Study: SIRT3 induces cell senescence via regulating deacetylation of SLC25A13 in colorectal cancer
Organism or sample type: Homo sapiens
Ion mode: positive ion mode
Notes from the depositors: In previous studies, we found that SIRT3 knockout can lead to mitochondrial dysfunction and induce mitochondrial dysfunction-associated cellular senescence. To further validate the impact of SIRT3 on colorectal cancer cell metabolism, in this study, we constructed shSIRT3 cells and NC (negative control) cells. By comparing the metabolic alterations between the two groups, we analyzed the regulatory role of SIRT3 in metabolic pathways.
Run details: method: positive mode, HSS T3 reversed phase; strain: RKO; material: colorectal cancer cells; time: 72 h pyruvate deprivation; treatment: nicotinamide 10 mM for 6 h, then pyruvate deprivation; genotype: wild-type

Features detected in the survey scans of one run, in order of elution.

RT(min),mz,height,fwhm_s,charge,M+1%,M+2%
2.53,396.9771,5.9e5,8,-,-,-
2.53,291.0626,5.6e5,9,-,-,-
2.53,637.1531,5.1e5,6,-,-,-
2.53,77.0217,4.4e5,8,-,-,-
2.53,325.1601,3.9e5,4,-,-,-
2.53,915.1655,3.7e5,8,-,-,-
2.53,191.9706,3.6e5,23,-,-,-
2.54,233.0755,5.2e5,10,-,-,-
2.54,178.0854,5.1e5,18,-,-,-
2.54,655.1498,4.6e5,6,-,-,-
2.54,245.0577,4.5e5,8,-,-,-
2.54,352.0528,4.4e5,20,-,-,-
2.54,255.0573,3.8e5,11,-,-,-
2.56,102.0913,3.4e6,70,-,-,-
2.56,86.0602,2.7e6,78,-,-,-
2.56,143.0332,2.4e6,4,-,-,-
2.56,338.0633,1.3e6,7,-,-,-
2.56,186.9801,7.9e5,29,-,-,-
2.56,288.2013,6.2e5,17,-,-,-
2.56,161.9687,5.2e5,22,-,-,-
2.57,310.0755,4.4e5,8,-,-,-
2.57,143.9583,3.6e5,19,-,-,-
2.59,98.9842,4.1e6,9,-,-,-
2.59,123.0494,2.3e6,8,-,-,-
2.59,221.0578,1.6e6,6,-,-,-
2.59,113.0594,7.2e5,7,-,-,-
2.59,362.0839,3.6e5,6,-,-,-
2.60,137.0392,1.1e6,5,-,-,-
2.60,441.1086,7.3e5,6,-,-,-
2.60,239.1477,4.6e5,40,-,-,-
2.60,288.0936,3.8e5,9,-,-,-
2.62,80.0497,3.7e6,11,1,3,-
2.62,79.0417,8.5e5,8,-,-,-
2.62,144.6044,6.8e5,8,-,-,-
2.62,142.0492,5.0e5,70,-,-,-
2.62,78.0340,4.8e5,5,-,-,-
2.63,96.0444,2.6e6,16,-,-,-
2.63,247.1275,1.4e6,6,-,-,-
2.63,118.9671,3.8e5,25,-,-,-
2.63,167.0808,3.6e5,34,-,-,-
2.65,123.0513,2.5e6,9,-,-,-
2.65,85.0650,1.5e6,88,-,-,-
2.65,406.1433,1.2e6,7,-,-,-
2.65,123.0476,6.2e5,7,-,-,-
2.65,185.0913,3.7e5,15,-,-,-
2.66,138.0422,4.3e6,6,-,-,-
2.66,370.0502,1.3e6,15,-,-,-
2.68,143.0333,2.9e6,8,-,-,-
2.68,100.0757,1.7e6,270,-,-,-
2.68,156.0647,9.9e5,273,-,-,-
2.68,302.0901,4.7e5,7,-,-,-
2.69,98.9842,3.2e6,9,-,-,-
2.69,461.0792,6.6e5,19,-,-,-
2.69,244.1280,5.7e5,22,-,-,-
2.69,424.0995,5.1e5,34,-,-,-
2.69,219.0177,3.5e5,11,-,-,-
2.71,85.0286,3.2e6,16,-,-,-
2.71,87.0806,2.3e6,67,-,-,-
2.72,136.0611,3.5e6,18,-,-,-
2.72,124.0389,1.8e6,7,-,-,-
2.72,175.1069,1.7e6,7,-,-,-
2.72,108.0443,1.5e6,82,-,-,-
2.72,955.1449,4.9e5,11,-,-,-
2.72,123.0801,4.1e5,12,-,-,-
2.72,187.1069,3.9e5,30,-,-,-
2.72,174.0754,3.5e5,10,-,-,-
2.73,695.1291,9.4e5,9,-,-,-
2.73,506.0883,5.2e5,9,-,-,-
2.73,364.1343,5.1e5,5,-,-,-
2.73,125.0705,4.4e5,78,-,-,-
2.73,311.1446,4.1e5,3,-,-,-
2.75,118.0860,4.4e6,20,-,-,-
2.75,137.0505,2.8e6,15,-,-,-
2.75,86.0602,2.2e6,9,-,-,-
2.75,119.0350,1.6e6,9,-,-,-
2.75,246.1436,9.0e5,13,-,-,-
2.76,219.0965,5.2e5,8,-,-,-
2.76,137.0336,4.6e5,11,-,-,-
2.81,311.0384,6.3e5,31,-,-,-
2.81,131.9738,5.5e5,35,-,-,-
2.81,137.0702,4.4e5,4,-,-,-
2.82,101.0961,4.6e6,88,-,-,-
2.82,98.9842,2.8e6,10,-,-,-
2.82,190.1064,3.6e5,6,-,-,-
2.84,114.0731,9.6e5,94,-,-,-
2.84,215.0150,7.3e5,6,-,-,-
2.84,90.5260,5.5e5,19,-,-,-
2.84,99.5311,4.9e5,5,-,-,-
2.84,144.6043,4.7e5,5,-,-,-
2.84,79.0182,3.9e5,25,-,-,-
2.85,129.0178,4.2e5,11,-,-,-
2.87,90.0551,3.6e6,34,-,-,-
2.87,99.0441,2.4e6,54,-,-,-
2.87,129.0541,1.3e6,38,-,-,-
2.87,182.1027,1.2e6,32,-,-,-
2.87,142.0857,5.5e5,23,-,-,-
2.87,210.0598,5.5e5,6,-,-,-
2.87,143.0696,4.5e5,47,-,-,-
2.88,102.0549,3.9e6,18,-,-,-
2.88,126.0545,2.2e6,56,1,5,-
2.88,88.0759,2.1e6,12,-,-,-
2.88,111.1167,1.1e6,138,-,-,-
2.88,140.0699,7.8e5,83,-,-,-
2.88,139.1110,4.8e5,13,-,-,-
2.88,94.0652,3.9e5,11,-,-,-
2.90,86.0602,2.3e6,16,-,-,-
2.91,90.0915,1.2e6,88,-,-,-
2.91,96.8412,5.0e5,9,-,-,-
2.91,148.0962,3.7e5,22,-,-,-
2.93,320.0893,9.8e5,22,-,-,-
2.93,158.1532,5.9e5,11,-,-,-
2.93,162.0576,4.5e5,7,-,-,-
2.94,85.0286,2.9e6,4,-,-,-
2.94,205.1172,1.3e6,11,-,-,-
2.94,160.0960,5.8e5,9,-,-,-
2.94,224.0767,4.5e5,4,-,-,-
2.96,102.0913,4.2e6,58,-,-,-
2.96,87.0443,2.2e6,361,-,-,-
2.96,205.9862,3.7e5,4,-,-,-
2.97,101.0597,1.7e6,119,-,-,-
2.97,127.0749,4.2e5,25,-,-,-
2.99,102.0549,3.7e6,14,-,-,-
2.99,194.1167,7.8e5,72,-,-,-
2.99,155.0556,3.7e5,5,-,-,-
3.00,137.0538,1.4e6,11,-,-,-
3.00,269.1593,1.0e6,8,-,-,-
3.00,233.1120,7.4e5,13,-,-,-
3.01,137.0981,2.0e6,3,-,-,-
3.01,171.0060,6.9e5,31,-,-,-
3.01,139.0746,4.7e5,9,-,-,-
3.01,296.0613,3.7e5,28,-,-,-
3.03,175.0008,2.8e6,29,-,-,-
3.03,236.9693,4.8e5,12,-,-,-
3.03,246.9761,4.8e5,12,-,-,-
3.03,362.9782,4.7e5,5,-,-,-
3.03,135.1163,3.5e5,15,-,-,-
3.05,274.0796,1.7e6,11,-,-,-
3.05,113.0231,9.0e5,342,-,-,-
3.05,229.9735,5.8e5,9,-,-,-
3.05,160.0240,5.5e5,4,-,-,-
3.05,140.0697,4.6e5,5,-,-,-
3.05,145.1216,3.9e5,77,-,-,-
3.05,307.0436,3.9e5,4,-,-,-
3.06,266.0869,4.2e6,8,1,9,-
3.06,119.0349,4.1e6,15,-,-,-
3.06,96.8412,6.8e5,4,-,-,-
3.06,115.0751,6.7e5,99,-,-,-
3.06,168.0760,4.2e5,29,-,-,-
3.06,136.0375,3.9e5,6,-,-,-
3.06,615.1524,3.6e5,5,-,-,-
3.07,234.0960,1.2e6,11,-,-,-
3.07,253.9718,1.1e6,24,-,-,-
3.07,94.0400,9.9e5,10,-,-,-
3.07,390.0093,5.3e5,5,-,-,-
3.07,274.9707,4.9e5,6,-,-,-
3.07,445.1173,4.5e5,5,-,-,-
3.07,164.0334,4.1e5,4,-,-,-
3.07,157.1216,4.0e5,27,-,-,-
3.07,172.0596,3.9e5,18,-,-,-
3.09,744.1229,4.0e6,12,1,26,10
3.09,110.0347,2.8e6,14,-,-,-
3.09,137.0523,2.8e6,12,-,-,-
3.09,137.0554,1.5e6,4,-,-,-
3.09,369.3496,6.5e5,35,-,-,-
3.09,541.0448,5.6e5,8,-,-,-
3.09,371.9991,4.6e5,4,1,31,-
3.09,797.0331,3.9e5,4,-,-,-
3.09,296.0185,3.7e5,4,-,-,-
3.10,281.9667,5.8e5,8,-,-,-
3.10,199.1068,3.5e5,12,-,-,-
3.12,118.0859,3.6e6,4,-,-,-
3.12,208.0627,7.2e5,19,-,-,-
3.12,140.0697,6.0e5,4,-,-,-
3.12,97.0397,4.7e5,39,-,-,-
3.12,500.1010,4.4e5,12,-,-,-
3.13,137.0986,6.4e5,4,-,-,-
3.13,141.0539,4.3e5,36,-,-,-
3.16,118.0860,4.2e6,7,-,-,-
3.16,102.0549,4.0e6,7,-,-,-
3.16,189.1225,9.6e5,12,-,-,-
3.16,137.0702,5.0e5,22,-,-,-
3.16,151.0957,4.3e5,14,-,-,-
3.16,232.1280,4.2e5,9,-,-,-
3.18,258.1083,5.4e5,27,-,-,-
3.18,124.0753,4.6e5,14,-,-,-
3.19,87.0806,2.5e6,39,-,-,-
3.19,248.1480,7.1e5,10,-,-,-
3.19,280.0835,4.3e5,20,-,-,-
3.21,143.0332,3.1e6,316,-,-,-
3.21,86.0602,2.4e6,44,-,-,-
3.21,138.0540,2.3e6,29,1,11,-
3.21,124.0389,1.9e6,59,-,-,-
3.21,129.0542,1.1e6,27,-,-,-
3.21,109.0283,7.2e5,175,-,-,-
3.21,215.1380,3.6e5,34,-,-,-
3.22,85.0286,3.2e6,29,-,-,-
3.22,152.0699,2.9e6,10,1,9,-
3.22,119.0852,6.8e5,67,-,-,-
3.22,134.0594,5.3e5,10,-,-,-
3.24,171.1483,1.5e6,20,-,-,-
